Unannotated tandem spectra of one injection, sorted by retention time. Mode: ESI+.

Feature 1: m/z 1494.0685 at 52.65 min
596.519 [7]  706.706 [67]  707.744 [19]  708.738 [27]  732.764 [12]  734.726 [8]  759.685 [10]  760.442 [8]  761.617 [8]  784.816 [14]  785.827 [10]  786.850 [62]  787.806 [100]  788.886 [41]  791.614 [14]  801.676 [14]  890.842 [9]  905.123 [10]  970.633 [8]  971.917 [15]  972.890 [11]  973.803 [12]

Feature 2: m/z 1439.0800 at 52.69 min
706.681 [94]  707.684 [39]  708.679 [3]  720.673 [14]  721.786 [7]  731.799 [6]  732.714 [100]  733.696 [45]  746.733 [15]  747.709 [5]  889.815 [6]  890.876 [3]  915.834 [6]  916.772 [2]  1379.219 [4]  1380.248 [4]

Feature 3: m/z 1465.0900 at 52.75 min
706.683 [5]  707.759 [9]  708.704 [5]  732.665 [100]  733.680 [39]  746.693 [13]  747.715 [6]  756.671 [5]  757.707 [12]  758.684 [9]  915.782 [6]  916.744 [3]  1405.483 [3]  1406.271 [2]

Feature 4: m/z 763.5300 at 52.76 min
184.067 [19]  185.071 [4]  577.633 [11]  578.627 [100]  579.683 [2]  665.629 [4]  744.858 [2]  745.859 [4]

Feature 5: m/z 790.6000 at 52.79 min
184.168 [2]  603.662 [12]  604.639 [15]  605.651 [100]  606.344 [3]  732.683 [30]  772.703 [5]

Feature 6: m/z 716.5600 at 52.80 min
184.148 [100]  573.633 [7]  574.639 [47]  575.604 [48]  576.213 [2]

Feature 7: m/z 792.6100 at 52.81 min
116.136 [2]  146.981 [6]  184.073 [100]  185.076 [11]  186.077 [4]  190.043 [3]  207.999 [3]  233.067 [11]  244.160 [2]  336.846 [2]  371.359 [2]  430.918 [2]  463.947 [2]  476.004 [2]  591.359 [3]  609.473 [5]  647.419 [6]

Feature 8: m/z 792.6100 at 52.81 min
184.027 [16]  509.483 [8]  547.655 [5]  573.555 [5]  604.760 [9]  605.719 [53]  606.666 [30]  607.656 [100]  609.597 [11]  616.611 [6]  633.803 [8]  634.496 [8]  647.609 [42]  651.664 [16]  706.634 [8]  707.672 [14]  733.678 [52]  734.731 [18]  746.718 [17]  758.588 [13]  774.701 [57]  775.843 [5]

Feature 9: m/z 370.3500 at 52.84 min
135.143 [38]  136.101 [27]  147.105 [35]  149.082 [37]  161.069 [49]  162.098 [37]  175.141 [32]  189.164 [30]  203.134 [32]  204.156 [36]  216.175 [34]  230.276 [33]  233.248 [43]  234.191 [65]  243.206 [52]  244.249 [100]  248.270 [28]  258.217 [69]  259.241 [29]  260.269 [62]  274.225 [52]  288.275 [71]

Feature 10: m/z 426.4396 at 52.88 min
199.205 [2]  300.315 [5]  327.404 [2]  354.291 [4]  371.234 [2]  384.431 [3]  391.313 [6]  396.452 [10]  398.162 [3]  398.809 [3]  408.479 [100]  409.421 [11]

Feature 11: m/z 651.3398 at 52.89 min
295.308 [83]  322.040 [40]  593.565 [2]  594.537 [6]  595.473 [5]  632.721 [8]  634.293 [100]

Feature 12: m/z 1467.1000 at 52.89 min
732.692 [53]  733.689 [100]  734.657 [65]  735.621 [12]  746.718 [8]  747.696 [14]  748.657 [11]  915.773 [2]  916.784 [5]  917.762 [5]  1407.265 [6]

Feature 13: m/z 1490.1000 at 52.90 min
706.626 [3]  707.642 [3]  732.703 [77]  733.657 [87]  734.667 [24]  746.747 [10]  747.695 [15]  748.721 [3]  756.656 [84]  757.674 [100]  758.682 [27]  770.797 [13]  771.770 [16]  772.692 [5]  782.782 [3]  783.765 [2]  915.773 [4]  916.723 [5]  939.658 [4]  940.828 [5]  1430.181 [7]  1431.242 [5]

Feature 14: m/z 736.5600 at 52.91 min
124.999 [3]  184.073 [100]  185.076 [42]  186.077 [45]  187.080 [10]

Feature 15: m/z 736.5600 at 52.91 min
184.053 [100]  185.023 [41]  186.033 [47]  187.024 [14]  188.006 [2]  595.603 [7]  677.569 [2]  693.596 [7]  718.730 [3]

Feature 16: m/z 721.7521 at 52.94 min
125.000 [3]  184.073 [100]  185.076 [19]  186.077 [10]  196.869 [2]  198.089 [4]  203.160 [2]  276.232 [2]  346.715 [3]  352.350 [2]  368.388 [7]  487.216 [3]  567.462 [3]

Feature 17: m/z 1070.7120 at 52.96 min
498.471 [12]  566.738 [16]  584.672 [100]  585.622 [2]  746.743 [20]  757.803 [5]  908.224 [8]  908.840 [34]  1052.925 [11]

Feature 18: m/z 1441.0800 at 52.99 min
706.672 [51]  707.693 [92]  708.681 [57]  709.672 [14]  720.759 [6]  721.708 [14]  722.664 [9]  732.680 [56]  733.688 [100]  734.701 [73]  735.676 [12]  746.691 [7]  747.705 [14]  748.708 [11]  749.778 [3]  890.822 [5]  891.752 [6]  915.868 [3]  916.869 [5]  917.749 [5]  1381.241 [9]  1382.246 [6]

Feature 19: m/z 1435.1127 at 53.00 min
685.722 [4]  702.663 [5]  703.688 [55]  717.797 [3]  732.669 [91]  733.747 [4]  746.658 [10]  835.805 [2]  886.769 [2]  915.726 [100]  916.744 [2]

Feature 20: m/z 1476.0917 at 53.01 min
706.656 [3]  732.652 [100]  733.638 [3]  742.989 [3]  744.654 [98]  745.760 [2]  746.692 [14]  758.699 [16]  770.786 [3]  915.715 [8]  927.814 [6]  1109.758 [6]  1110.536 [4]  1417.151 [7]

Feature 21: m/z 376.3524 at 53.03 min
109.100 [26]  135.150 [4]  165.098 [8]  166.216 [6]  173.219 [11]  207.258 [6]  264.269 [5]  265.297 [10]  284.291 [6]  292.363 [18]  293.262 [5]  294.141 [5]  299.345 [4]  304.872 [5]  309.380 [4]  320.342 [11]  328.376 [9]  331.401 [11]  357.409 [9]  358.406 [100]  359.377 [52]  367.761 [9]

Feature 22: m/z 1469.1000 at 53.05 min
732.663 [26]  733.675 [69]  734.679 [100]  735.697 [85]  736.780 [34]  737.787 [4]  746.701 [2]  747.724 [10]  748.739 [12]  749.756 [12]  750.722 [5]  916.868 [4]  917.785 [6]  918.851 [6]  919.957 [4]  1409.089 [6]

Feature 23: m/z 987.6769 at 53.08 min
309.295 [18]  354.651 [15]  601.636 [16]  603.722 [20]  629.662 [34]  635.583 [14]  760.751 [18]  770.190 [18]  787.192 [15]  844.809 [14]  855.861 [15]  866.111 [31]  874.866 [19]  928.149 [27]  929.913 [39]  952.060 [24]  952.911 [18]  955.918 [32]  969.109 [27]  969.942 [100]  970.989 [24]  971.666 [19]

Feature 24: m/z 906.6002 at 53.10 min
253.238 [28]  281.167 [22]  287.043 [34]  309.352 [68]  310.388 [39]  311.266 [22]  461.353 [35]  568.500 [20]  613.827 [27]  627.829 [24]  646.676 [31]  684.681 [19]  755.824 [20]  846.977 [55]  848.101 [18]  852.815 [21]  856.255 [17]  874.733 [25]  876.316 [22]  887.940 [29]  889.022 [100]  889.759 [19]

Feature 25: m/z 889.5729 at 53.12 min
363.368 [3]  531.470 [2]  549.622 [3]  557.776 [2]  605.542 [9]  629.673 [100]  630.668 [3]  633.463 [3]  645.682 [3]  704.851 [3]  706.777 [11]  720.724 [2]  733.801 [3]  757.817 [3]  788.783 [3]  829.977 [3]  854.047 [2]  855.801 [3]  857.770 [3]  863.287 [2]  871.146 [3]  871.833 [30]

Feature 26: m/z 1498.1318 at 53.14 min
732.635 [56]  746.779 [11]  766.685 [100]  780.630 [7]  915.798 [7]  949.769 [2]  1130.992 [2]  1439.490 [5]

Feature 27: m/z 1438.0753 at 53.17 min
706.626 [93]  720.684 [13]  732.671 [100]  733.844 [3]  746.675 [10]  889.784 [5]  915.728 [6]  917.758 [2]  1379.134 [5]

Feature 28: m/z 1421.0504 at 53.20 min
689.774 [4]  690.665 [100]  691.595 [2]  704.708 [14]  732.671 [76]  733.752 [3]  746.675 [16]  873.862 [5]  915.815 [10]  1363.276 [6]

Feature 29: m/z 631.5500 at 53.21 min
135.123 [16]  173.173 [14]  177.147 [31]  178.175 [15]  189.107 [17]  267.271 [30]  268.322 [29]  271.321 [41]  272.267 [40]  273.332 [16]  289.358 [21]  290.239 [19]  328.354 [15]  342.383 [74]  343.358 [33]  345.324 [49]  346.308 [100]  347.309 [48]  557.614 [18]  575.717 [19]  612.812 [13]  613.699 [53]

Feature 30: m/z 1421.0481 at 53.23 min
501.398 [6]  688.720 [61]  689.801 [40]  691.816 [10]  703.959 [5]  706.804 [8]  707.796 [8]  715.796 [9]  729.966 [18]  732.829 [77]  733.780 [100]  746.867 [17]  756.806 [12]  872.707 [18]  915.724 [17]  930.860 [7]  1231.282 [4]  1320.120 [6]  1344.055 [4]  1361.044 [11]  1377.225 [9]  1403.853 [6]

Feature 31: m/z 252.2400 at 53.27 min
113.079 [3]  138.107 [28]  140.111 [19]  153.111 [29]  155.184 [5]  166.210 [2]  180.150 [100]  180.831 [5]  195.158 [10]

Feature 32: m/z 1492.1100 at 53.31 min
732.669 [82]  733.654 [100]  734.666 [22]  746.700 [12]  747.706 [16]  748.768 [3]  757.877 [3]  758.733 [81]  759.692 [100]  760.659 [28]  772.707 [11]  773.711 [15]  774.709 [3]  915.758 [4]  916.749 [6]  941.688 [4]  942.767 [5]  1432.202 [8]  1433.312 [5]

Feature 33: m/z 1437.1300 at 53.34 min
703.719 [3]  704.740 [5]  705.708 [62]  719.816 [3]  732.657 [96]  733.670 [6]  746.704 [11]  835.938 [2]  888.891 [2]  914.619 [2]  915.793 [100]  916.885 [5]  917.810 [3]

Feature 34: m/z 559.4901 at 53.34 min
293.244 [4]  405.369 [12]  447.367 [36]  487.447 [2]  544.469 [4]  559.492 [100]

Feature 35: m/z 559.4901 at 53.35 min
405.437 [14]  447.394 [100]  448.417 [4]  487.536 [3]  541.567 [4]  544.541 [10]

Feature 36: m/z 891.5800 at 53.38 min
555.783 [2]  567.803 [2]  629.746 [2]  630.722 [5]  631.667 [25]  732.584 [5]  758.763 [27]  759.760 [30]  760.721 [100]  761.451 [5]  779.851 [3]  816.080 [3]  833.738 [2]  854.620 [2]  859.873 [6]  865.944 [3]  873.745 [15]

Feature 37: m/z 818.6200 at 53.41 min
184.225 [21]  185.141 [11]  518.503 [14]  536.624 [10]  562.588 [13]  573.661 [9]  631.799 [16]  632.733 [10]  633.758 [61]  635.690 [6]  677.596 [7]  678.830 [13]  719.838 [8]  732.724 [16]  733.705 [100]  734.329 [6]  758.763 [17]  759.645 [20]  760.727 [76]  784.089 [6]  800.843 [40]  801.856 [11]

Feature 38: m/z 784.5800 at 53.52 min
184.056 [100]  185.080 [20]  186.057 [4]  599.690 [2]  600.690 [3]  723.671 [4]  724.643 [21]  725.639 [7]

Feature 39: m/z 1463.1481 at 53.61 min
705.693 [19]  706.691 [12]  732.685 [100]  733.621 [2]  746.686 [14]  758.688 [42]  759.697 [14]  772.772 [4]  915.755 [7]  941.754 [28]  942.731 [14]  1405.385 [5]

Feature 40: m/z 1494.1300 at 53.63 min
98.984 [4]  124.999 [10]  184.073 [100]  185.076 [20]  186.077 [9]

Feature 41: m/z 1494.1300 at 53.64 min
732.747 [41]  733.736 [98]  734.722 [89]  735.708 [48]  736.762 [6]  746.804 [6]  747.751 [12]  748.724 [14]  749.747 [7]  758.739 [37]  759.735 [92]  760.730 [100]  761.706 [52]  762.711 [9]  773.774 [14]  774.757 [14]  775.832 [7]  917.829 [8]  943.801 [7]  944.882 [5]  1434.295 [13]  1435.292 [5]

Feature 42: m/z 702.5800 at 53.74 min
184.061 [8]  364.373 [6]  521.612 [2]  522.600 [10]  540.623 [6]  561.588 [16]  683.809 [3]  684.703 [100]  685.796 [3]

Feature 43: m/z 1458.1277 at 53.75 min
308.114 [16]  544.583 [7]  549.677 [5]  571.584 [20]  573.486 [5]  666.626 [10]  668.557 [54]  695.846 [7]  727.902 [100]  732.776 [11]  754.813 [79]  756.641 [28]  758.859 [14]  882.746 [25]  883.853 [64]  884.695 [43]  1276.499 [8]  1336.848 [8]  1349.813 [12]  1383.849 [33]  1400.229 [6]  1441.334 [9]

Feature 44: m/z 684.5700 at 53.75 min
252.267 [9]  253.271 [8]  256.263 [2]  264.268 [93]  265.271 [100]  266.274 [31]  282.278 [7]  283.281 [8]  284.285 [2]  359.027 [2]  429.086 [2]  491.499 [2]  492.503 [4]  502.497 [2]  503.501 [6]  504.504 [11]  505.515 [4]  506.518 [8]  521.511 [6]  522.515 [10]  628.455 [3]  684.571 [18]

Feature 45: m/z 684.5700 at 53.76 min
256.293 [3]  264.297 [65]  265.276 [63]  266.258 [14]  429.099 [6]  445.398 [2]  491.584 [5]  492.589 [2]  503.594 [100]  504.571 [64]  505.577 [20]  506.590 [10]  520.589 [8]  521.589 [34]  522.586 [19]  627.552 [4]  628.567 [4]

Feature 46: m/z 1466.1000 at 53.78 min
706.676 [4]  707.644 [3]  732.697 [91]  733.658 [100]  734.663 [28]  746.711 [10]  747.701 [15]  748.682 [4]  758.650 [4]  759.697 [5]  760.771 [3]  915.775 [4]  916.756 [7]  942.804 [2]  1406.144 [4]  1407.273 [4]

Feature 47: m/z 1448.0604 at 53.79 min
608.680 [2]  689.867 [4]  690.686 [49]  704.700 [5]  714.800 [9]  715.772 [5]  716.662 [100]  718.139 [6]  730.731 [19]  732.706 [87]  733.884 [9]  734.824 [4]  746.724 [14]  758.073 [4]  758.748 [46]  759.728 [3]  772.796 [13]  840.565 [2]  899.804 [3]  915.884 [11]  942.874 [4]  1389.353 [11]

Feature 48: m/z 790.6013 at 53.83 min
95.086 [3]  184.073 [100]  227.200 [12]  308.048 [2]  309.278 [9]  595.614 [2]  603.527 [4]  604.537 [2]  605.538 [21]  766.484 [2]

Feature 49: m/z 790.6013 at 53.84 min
184.086 [8]  309.345 [4]  603.679 [12]  604.674 [20]  605.641 [100]  649.561 [2]  732.694 [86]  772.762 [3]

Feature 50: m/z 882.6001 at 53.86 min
308.119 [76]  364.450 [20]  476.340 [25]  504.600 [25]  559.696 [17]  569.632 [19]  613.735 [16]  616.607 [18]  642.499 [17]  696.653 [26]  697.473 [31]  742.937 [48]  744.123 [33]  750.681 [20]  769.820 [17]  770.757 [18]  805.719 [18]  822.737 [86]  824.920 [26]  847.080 [23]  850.801 [30]  864.774 [100]

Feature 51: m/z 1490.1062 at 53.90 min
732.642 [89]  746.760 [12]  758.656 [100]  759.644 [2]  772.766 [14]  915.760 [5]  941.745 [6]  1431.274 [5]

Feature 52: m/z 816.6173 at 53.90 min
184.048 [40]  510.681 [3]  521.931 [4]  624.376 [4]  629.721 [17]  630.852 [14]  631.655 [100]  633.605 [3]  689.603 [2]  704.766 [5]  718.925 [4]  728.686 [3]  756.656 [6]  757.866 [13]  758.819 [73]  798.856 [7]  799.786 [5]

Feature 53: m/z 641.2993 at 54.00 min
267.268 [68]  267.920 [4]  340.065 [27]  368.406 [7]  585.680 [2]  623.045 [9]  624.277 [100]  625.011 [4]

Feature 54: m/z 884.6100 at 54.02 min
227.232 [25]  298.137 [21]  311.326 [24]  324.334 [17]  549.550 [30]  559.787 [19]  560.529 [16]  629.857 [21]  684.548 [18]  690.614 [98]  698.577 [21]  699.774 [24]  743.779 [16]  747.060 [16]  758.627 [17]  771.724 [24]  772.741 [21]  824.702 [46]  826.685 [59]  832.660 [16]  866.875 [100]  867.774 [31]

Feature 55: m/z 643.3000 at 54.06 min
267.326 [36]  340.093 [5]  341.124 [4]  342.185 [14]  533.790 [2]  624.609 [10]  626.250 [100]  627.095 [4]

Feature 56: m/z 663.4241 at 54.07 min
95.086 [3]  148.182 [3]  149.096 [4]  184.073 [9]  225.856 [3]  256.234 [3]  260.261 [3]  307.262 [27]  308.265 [17]  309.277 [6]  337.146 [3]  371.766 [3]  382.946 [3]  439.203 [11]  446.480 [3]  495.265 [100]  522.522 [31]  550.315 [6]  551.255 [4]  551.329 [99]  606.375 [4]  607.392 [48]

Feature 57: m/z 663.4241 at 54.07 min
307.318 [10]  308.251 [4]  522.736 [12]  533.502 [3]  551.455 [14]  605.595 [4]  606.687 [18]  607.516 [100]  608.392 [3]  644.810 [4]  645.690 [8]

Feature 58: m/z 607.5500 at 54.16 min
247.263 [3]  248.216 [4]  265.275 [17]  266.254 [19]  267.290 [10]  268.294 [9]  321.288 [4]  322.322 [4]  323.318 [2]  495.437 [4]  532.736 [5]  533.647 [2]  549.449 [2]  550.445 [22]  551.440 [100]

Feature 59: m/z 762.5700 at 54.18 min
124.999 [3]  184.073 [100]  185.076 [23]  186.077 [23]  187.081 [6]

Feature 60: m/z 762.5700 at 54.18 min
184.096 [59]  185.107 [16]  186.071 [17]  187.125 [3]  577.628 [100]  621.697 [5]  719.723 [3]  744.807 [3]

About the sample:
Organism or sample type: Homo sapiens
MS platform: LTQ Orbitrap Velos
Method: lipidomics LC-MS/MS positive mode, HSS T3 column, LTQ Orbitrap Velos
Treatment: mock infection
Time: 36 h
Material: primary human airway epithelial cells
Data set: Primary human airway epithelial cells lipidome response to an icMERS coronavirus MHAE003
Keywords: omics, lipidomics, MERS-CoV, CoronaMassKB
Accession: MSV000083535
